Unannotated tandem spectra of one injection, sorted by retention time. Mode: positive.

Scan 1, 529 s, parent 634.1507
{"peaks": [[118.9851,5],[223.0637,12],[224.0667,11],[225.0467,12],[227.0411,9],[268.9789,6],[270.9781,7],[285.0145,13],[287.0036,11],[300.0667,15],[301.0610,22],[302.0594,11],[303.0181,4],[304.0247,7],[305.0107,4],[343.0083,8],[355.0742,7],[356.0720,10],[357.0649,15],[358.0658,10],[359.0672,9],[361.0301,9],[362.0320,10],[363.0244,6],[373.0911,5],[431.0909,6],[631.4943,7],[634.1509,100]]}

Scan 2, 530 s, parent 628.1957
{"peaks": [[167.0525,23],[207.0297,9],[223.0629,64],[225.0460,57],[227.0338,9],[267.0050,11],[268.9941,8],[281.0523,14],[285.0110,100],[286.0158,13],[287.0091,16],[299.0624,72],[300.0636,16],[301.0598,14],[303.0244,33],[305.0149,8],[341.0162,14],[355.0715,98],[356.0693,28],[357.0658,29],[359.0290,47],[360.0248,10],[361.0254,14],[371.0989,12],[373.0813,14],[429.0899,11],[625.3924,31],[626.3984,14]]}

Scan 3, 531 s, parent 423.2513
{"peaks": [[130.9982,19],[143.0005,14],[148.9577,26],[157.0131,13],[158.9908,14],[161.0100,13],[167.0368,18],[170.9955,19],[173.0096,23],[174.9898,100],[177.0035,50],[178.9998,13],[181.0511,18],[184.9844,14],[185.0054,22],[185.0469,13],[189.0047,57],[191.0012,23],[191.0189,20],[193.0153,15],[199.0276,19],[203.0236,21],[205.0183,15],[213.0394,19],[217.0397,13],[359.2089,16],[395.2325,14],[397.2243,12]]}

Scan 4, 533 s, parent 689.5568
{"peaks": [[131.0862,11],[171.0131,13],[173.0511,10],[195.0685,10],[209.0846,24],[213.0037,10],[227.1279,20],[237.1178,11],[238.9672,15],[251.1323,14],[252.9869,25],[254.9792,18],[264.9861,12],[267.0029,23],[268.9989,23],[281.0006,11],[311.2759,13],[313.2905,47],[331.3011,100],[332.3038,27],[366.7644,12],[388.2246,16],[523.4088,15],[523.9119,15],[524.4060,23],[524.9158,10],[527.4171,10],[533.4138,11]]}

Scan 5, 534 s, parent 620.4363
{"peaks": [[269.9365,6],[289.9424,7],[331.9526,16],[351.9576,6],[353.9589,6],[373.9667,5],[393.9706,20],[413.9755,14],[415.9766,11],[455.9890,13],[457.9830,9],[475.9936,27],[477.9913,37],[478.9753,6],[540.0063,100],[541.0092,11],[558.0192,32]]}

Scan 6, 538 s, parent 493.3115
{"peaks": [[125.9750,4],[140.9801,4],[148.9322,4],[157.0123,4],[184.8620,4],[184.8860,4],[187.0325,4],[191.9778,4],[239.1136,4],[240.2665,7],[247.8826,5],[273.1708,4],[341.7035,5],[348.1572,5],[375.9660,4],[382.1882,4],[438.9907,4],[441.7838,4],[448.4135,4],[486.1152,4],[493.3140,100]]}

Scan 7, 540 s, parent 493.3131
{"peaks": [[102.0753,4],[113.0955,3],[117.9530,5],[211.1115,3],[212.0449,3],[227.1807,3],[233.8615,3],[233.9088,4],[239.1099,3],[244.1158,3],[251.0450,3],[258.8686,3],[267.2836,3],[268.3092,3],[285.8159,3],[311.3082,3],[328.1104,4],[350.7078,3],[355.2177,3],[384.7028,3],[396.1691,3],[404.7021,3],[413.8183,4],[431.8012,3],[432.7340,4],[454.7025,4],[490.3006,3],[493.3137,100]]}

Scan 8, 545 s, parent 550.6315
{"peaks": [[134.1065,1],[177.1264,2],[207.0355,2],[209.9024,3],[218.0804,1],[225.1797,1],[240.1059,1],[254.9227,2],[260.1035,1],[286.0974,1],[298.3404,3],[363.8991,2],[437.1273,1],[438.1087,2],[493.9993,2],[503.6848,1],[516.1550,1],[525.3152,1],[547.3804,2],[550.6302,100]]}

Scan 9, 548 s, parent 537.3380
{"peaks": [[81.0707,5],[95.1012,4],[107.0338,5],[134.0174,4],[157.0459,4],[160.1154,4],[165.0918,4],[175.0168,3],[179.0107,4],[184.8828,3],[205.0229,3],[210.9359,3],[215.1222,4],[242.2489,3],[256.2609,5],[261.0352,3],[266.2841,3],[278.2880,4],[282.2725,5],[311.2952,5],[312.3326,3],[312.8102,4],[387.9839,4],[391.7939,3],[415.2392,3],[519.4902,3],[535.3052,3],[537.3398,100]]}

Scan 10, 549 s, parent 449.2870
{"peaks": [[101.0709,4],[125.0253,6],[142.0219,5],[175.0689,4],[226.0715,5],[276.9337,5],[294.1174,5],[306.7631,5],[334.8209,4],[367.9464,4],[370.6964,4],[384.6989,6],[410.7466,4],[430.2531,4],[447.2952,21],[449.2911,100]]}

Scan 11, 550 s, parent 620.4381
{"peaks": [[269.9369,6],[331.9539,15],[351.9568,6],[353.9544,5],[393.9706,17],[395.9676,4],[413.9798,13],[415.9734,13],[455.9899,15],[457.9868,7],[475.9930,14],[477.9882,30],[478.9791,5],[540.0055,100],[541.0109,5],[558.0154,35],[620.4417,5]]}

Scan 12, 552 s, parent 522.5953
{"peaks": [[108.0491,5],[133.0992,5],[155.1432,5],[201.8753,4],[209.1500,4],[228.8923,4],[243.9818,3],[252.8300,4],[266.1227,4],[270.8622,3],[385.0158,4],[441.7990,4],[459.8290,3],[522.5949,100]]}

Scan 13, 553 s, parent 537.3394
{"peaks": [[103.0426,5],[127.0384,3],[136.9355,4],[140.0535,3],[149.0935,4],[157.0997,4],[173.1306,3],[214.9463,3],[233.0000,3],[234.9712,3],[248.9111,3],[256.8864,4],[279.0773,3],[282.2834,7],[283.2623,3],[283.2830,5],[283.7805,3],[319.1912,4],[328.9787,3],[331.1136,4],[339.1849,4],[370.7997,3],[393.8934,4],[429.7371,3],[444.1904,3],[535.1992,4],[535.5656,4],[537.3397,100]]}

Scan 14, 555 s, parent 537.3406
{"peaks": [[106.0572,4],[116.0701,3],[159.1293,3],[165.1300,3],[178.9025,3],[187.1309,4],[190.9033,4],[196.9779,3],[236.0940,4],[252.9721,3],[274.0861,5],[276.7737,3],[282.2843,6],[284.2913,3],[284.3481,3],[311.2900,5],[350.7214,4],[384.7006,4],[405.2348,3],[407.7963,3],[435.2563,3],[438.7249,6],[478.8969,4],[487.6815,3],[509.2845,3],[535.3702,3],[537.3381,100]]}

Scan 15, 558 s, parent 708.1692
{"peaks": [[149.0441,5],[167.0539,6],[223.0614,7],[224.0626,12],[225.0549,8],[226.0458,5],[226.0687,6],[227.0377,5],[287.0101,6],[299.0635,9],[300.0589,11],[301.0550,15],[302.0618,11],[305.0132,5],[306.0195,4],[343.0167,5],[355.0772,8],[356.0774,13],[357.0648,27],[358.0707,14],[359.0308,7],[359.0665,12],[360.0283,11],[361.0269,10],[362.0241,5],[374.1081,5],[377.0722,4],[708.1709,100]]}

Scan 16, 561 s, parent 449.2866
{"peaks": [[149.0294,4],[158.9615,3],[161.0923,4],[164.9653,3],[173.0769,3],[174.9934,3],[175.0329,4],[176.0582,4],[186.8588,3],[193.1842,4],[205.0423,3],[247.1435,3],[269.1524,4],[303.8286,8],[318.2232,27],[336.2243,4],[430.3585,4],[433.3658,5],[446.3259,3],[447.2881,11],[449.2875,100]]}

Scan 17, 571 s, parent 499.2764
{"peaks": [[101.0506,8],[140.0663,5],[163.0281,7],[169.0460,8],[177.0869,6],[184.8902,8],[191.8820,5],[233.8926,5],[245.1290,7],[282.8001,5],[284.8061,6],[292.0950,5],[310.1103,5],[325.1462,5],[329.1671,5],[334.2027,5],[338.8708,5],[499.2748,100]]}

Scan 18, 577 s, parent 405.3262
{"peaks": [[141.0154,3],[213.1644,3],[214.0158,2],[223.1700,3],[229.9932,3],[263.1524,26],[264.1422,2],[277.0330,3],[279.0859,2],[291.0163,3],[317.7998,2],[319.1499,3],[319.2137,5],[323.2144,3],[333.2306,8],[334.2396,60],[335.2443,7],[350.2451,3],[381.1422,3],[392.2917,3],[405.3265,100]]}

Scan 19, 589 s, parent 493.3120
{"peaks": [[138.0995,4],[156.0730,6],[171.0589,5],[199.1087,5],[201.0311,4],[298.3514,4],[310.3272,5],[367.3137,4],[381.1826,9],[439.8050,4],[490.3885,5],[493.3134,100]]}

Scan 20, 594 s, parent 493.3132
{"peaks": [[158.9594,4],[171.0600,8],[187.0423,5],[195.0743,5],[197.0778,5],[201.8575,4],[203.0251,5],[242.0921,4],[243.1239,4],[252.8719,5],[265.0893,4],[279.1471,5],[317.0334,4],[360.7646,4],[380.2528,4],[381.1913,7],[465.7955,4],[490.3133,8],[493.3146,100]]}

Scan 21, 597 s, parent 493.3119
{"peaks": [[183.0463,3],[184.8893,8],[214.1141,3],[232.0944,4],[240.2719,3],[254.0745,5],[275.0164,4],[298.3365,4],[311.2630,4],[324.1758,4],[445.3672,5],[490.3045,3],[490.8116,4],[493.3129,100]]}

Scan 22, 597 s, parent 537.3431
{"peaks": [[106.0330,6],[133.9722,7],[173.0435,5],[188.9058,5],[199.1392,5],[214.0400,7],[233.0385,6],[251.0774,5],[282.2780,9],[284.2797,9],[310.2331,5],[311.9286,6],[371.1608,13],[537.3402,100]]}

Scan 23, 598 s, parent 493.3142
{"peaks": [[101.0721,3],[158.9631,3],[176.0270,3],[223.1234,3],[267.1258,3],[271.3195,4],[293.0650,3],[318.1841,3],[323.1668,4],[363.1790,3],[402.1513,3],[421.2212,4],[491.3053,3],[493.3111,100]]}

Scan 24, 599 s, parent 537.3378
{"peaks": [[149.0455,6],[162.0575,7],[171.0642,6],[176.0624,9],[184.8913,6],[213.1303,6],[231.0288,7],[268.8040,6],[282.2826,7],[287.0942,5],[296.1548,7],[312.0737,5],[313.1928,6],[323.8675,7],[335.1026,6],[355.8726,7],[371.1573,13],[377.7318,7],[475.3136,5],[537.3401,100]]}

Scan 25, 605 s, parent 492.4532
{"peaks": [[95.0829,44],[101.0207,33],[132.9871,38],[142.0604,33],[155.0762,56],[171.0151,43],[203.0697,36],[208.0087,34],[223.0771,54],[280.8694,40],[307.8239,41],[315.0765,47],[362.2932,34],[377.3598,35],[397.3272,47],[447.2956,36],[453.3729,39],[490.3037,100]]}

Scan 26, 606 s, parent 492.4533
{"peaks": [[154.0830,78],[165.0235,56],[171.1175,69],[177.1076,65],[182.9801,52],[184.8917,61],[203.0230,56],[243.1127,69],[249.0144,68],[251.1859,54],[270.3300,53],[291.2369,56],[298.3426,51],[298.9902,52],[316.1292,56],[332.0529,75],[363.7828,54],[370.0445,59],[460.1036,51],[489.3423,100]]}

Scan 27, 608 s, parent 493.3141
{"peaks": [[82.9908,2],[110.0732,1],[111.0420,1],[112.0497,1],[127.0330,1],[135.9364,2],[141.0498,1],[143.0644,1],[163.0983,1],[171.0652,2],[187.0758,1],[191.0750,1],[192.9912,1],[218.0829,1],[219.0331,1],[223.1590,1],[232.0927,1],[232.1219,1],[242.2810,1],[243.1186,3],[259.1120,1],[270.3196,1],[288.8730,1],[298.3430,1],[381.1862,1],[421.2134,1],[463.1291,1],[493.3129,100]]}

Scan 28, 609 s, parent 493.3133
{"peaks": [[96.0464,1],[128.0409,1],[139.0797,1],[149.0118,1],[155.0695,1],[158.9609,1],[159.0766,1],[171.0603,3],[182.0931,1],[185.0934,1],[190.8983,1],[219.1323,1],[221.1106,1],[223.0948,1],[243.1286,1],[270.3150,3],[271.1187,1],[271.3154,1],[272.1358,1],[279.1527,1],[306.0818,1],[338.8093,1],[353.2419,1],[372.1418,1],[424.1335,1],[490.2963,1],[491.3002,1],[493.3127,100]]}

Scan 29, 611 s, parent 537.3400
{"peaks": [[126.1042,2],[133.0748,2],[145.9021,1],[167.0542,4],[169.0548,2],[172.0258,1],[175.0376,2],[176.0657,1],[178.0069,2],[239.0959,2],[243.1216,2],[249.1142,3],[282.2797,5],[286.8194,2],[299.0651,7],[344.9757,2],[359.0290,2],[365.0030,2],[371.1597,3],[411.1675,1],[502.3955,2],[534.9933,1],[535.3906,3],[537.3386,100]]}

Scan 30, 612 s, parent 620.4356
{"peaks": [[176.0879,4],[233.1880,9],[248.9823,7],[277.2205,14],[289.9464,6],[290.9279,4],[309.9475,5],[311.9463,8],[329.9528,6],[350.9532,4],[351.9607,9],[353.9548,9],[371.9766,5],[393.9694,14],[395.9636,5],[413.9754,8],[415.9763,24],[455.9835,24],[457.9870,7],[475.9917,30],[477.9897,30],[478.9917,6],[540.0035,100],[541.0114,13],[558.0154,39],[559.0165,7],[603.4073,7],[620.4344,5]]}

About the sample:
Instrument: impact
This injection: run type: blank; method: C18 RP-UHPLC, Bruker Maxis Impact, positive ESI
Project: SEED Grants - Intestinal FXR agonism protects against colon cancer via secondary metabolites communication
